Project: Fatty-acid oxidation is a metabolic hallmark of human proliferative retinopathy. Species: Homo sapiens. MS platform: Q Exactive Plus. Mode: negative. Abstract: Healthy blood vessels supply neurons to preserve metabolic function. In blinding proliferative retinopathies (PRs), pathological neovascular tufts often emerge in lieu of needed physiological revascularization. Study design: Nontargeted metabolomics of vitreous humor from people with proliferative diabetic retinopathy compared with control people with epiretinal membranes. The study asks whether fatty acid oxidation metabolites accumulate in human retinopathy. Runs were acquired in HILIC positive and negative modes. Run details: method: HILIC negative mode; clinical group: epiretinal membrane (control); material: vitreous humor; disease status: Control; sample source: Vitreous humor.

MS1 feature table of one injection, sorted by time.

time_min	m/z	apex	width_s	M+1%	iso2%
3.76	287.098	1.7e5	8	-	-
3.76	131.072	1.6e5	4	-	-
3.76	509.314	1.5e5	2	-	-
3.76	213.049	5.8e5	5	-	-
3.76	212.085	3.9e5	7	-	-
3.76	306.149	1.7e5	6	-	-
3.77	116.972	2.3e5	2	-	-
3.77	175.051	2.2e5	3	-	-
3.77	82.003	1.9e5	5	-	-
3.77	287.106	1.5e5	5	-	-
3.77	101.024	4.4e5	21	-	-
3.78	131.046	1.2e6	4	-	-
3.78	175.035	2.7e5	3	-	-
3.78	155.002	8.5e5	53	-	-
3.78	186.974	7.1e5	22	-	-
3.78	435.276	3.1e5	6	-	-
3.78	177.047	2.7e5	3	-	-
3.78	137.036	2.4e5	4	-	-
3.79	420.265	2.0e5	2	-	-
3.79	673.030	2.0e5	2	-	-
3.79	439.307	1.9e5	11	-	-
3.79	382.202	1.8e5	1	-	-
3.79	471.298	1.8e5	4	-	-
3.79	358.996	1.7e5	2	-	-
3.79	543.354	1.7e5	3	-	-
3.79	693.385	1.5e5	5	-	-
3.79	257.070	2.6e5	7	-	-
3.79	303.005	2.5e5	3	-	-
3.79	299.007	2.2e5	2	-	-
3.79	248.997	1.9e5	2	-	-
3.79	250.108	1.5e5	8	-	-
3.80	212.067	3.5e5	4	-	-
3.80	383.234	2.3e5	2	-	-
3.80	220.065	1.7e5	3	-	-
3.80	537.343	6.0e5	23	-	-
3.80	214.082	2.4e5	9	-	-
3.81	236.065	1.2e6	5	14	-
3.81	278.154	2.5e5	1	-	-
3.81	390.255	4.0e5	19	-	-
3.81	112.986	2.7e5	8	-	-
3.81	453.287	1.6e5	3	-	-
3.81	304.170	1.5e5	12	-	-
3.82	108.996	4.5e5	18	-	-
3.82	154.947	3.1e5	6	-	-
3.82	581.371	2.6e5	3	-	-
3.82	656.999	2.4e5	3	-	-
3.82	200.989	2.2e5	2	-	-
3.82	305.005	2.1e5	2	-	-
3.82	451.307	2.0e5	3	-	-
3.82	318.068	1.8e5	2	-	-
3.82	459.313	1.7e5	3	-	-
3.82	235.018	1.7e5	1	-	-
3.82	258.047	3.2e5	5	-	-
3.83	554.372	3.0e5	8	-	-
3.83	493.318	3.0e5	9	-	-
3.83	267.091	2.8e5	6	-	-
3.83	495.304	2.7e5	3	-	-
3.83	406.249	2.2e5	4	-	-
3.83	340.051	1.8e5	4	-	-
3.83	121.030	2.4e5	10	-	-
3.83	179.056	2.4e5	2	-	-
3.83	523.328	1.6e5	4	-	-
3.83	321.197	1.6e5	3	-	-
3.83	119.017	9.3e5	31	-	-
3.83	253.075	5.6e5	31	-	-
3.83	76.970	3.5e5	4	-	-
3.83	497.313	3.1e5	5	-	-
3.83	172.023	2.1e5	1	-	-
3.83	643.365	1.7e5	2	-	-
3.83	305.041	1.6e5	2	-	-
3.83	496.281	1.5e5	3	-	-
3.84	433.297	1.4e6	32	-	-
3.84	525.344	1.1e6	32	27	-
3.84	494.302	8.1e5	30	-	-
3.84	365.223	5.8e5	30	-	-
3.84	176.984	4.8e5	17	-	-
3.84	212.085	4.1e5	8	-	-
3.84	551.359	2.7e5	3	-	-
3.84	414.254	2.6e5	2	-	-
3.84	514.051	2.1e5	3	-	-
3.84	334.145	2.1e5	2	-	-
3.84	515.301	1.6e5	7	-	-
3.84	489.323	1.6e5	2	-	-
3.84	229.069	1.6e5	4	-	-
3.84	205.160	1.6e5	4	-	-
3.84	468.286	6.8e5	22	-	-
3.84	449.292	6.5e5	50	29	-
3.84	425.292	6.1e5	39	30	-
3.84	350.045	4.3e5	5	-	-
3.84	263.103	3.5e5	3	-	-
3.84	691.388	3.3e5	3	-	-
3.84	187.042	2.3e5	3	-	-
3.84	209.073	2.2e5	2	-	-
3.84	673.377	2.0e5	2	-	-
3.84	431.053	2.0e5	4	-	-
3.84	450.323	1.9e5	4	-	-
3.84	270.101	1.6e5	2	-	-
3.85	212.065	4.1e5	9	-	-
3.85	499.328	3.8e5	29	-	-
3.85	599.381	2.7e5	3	-	-
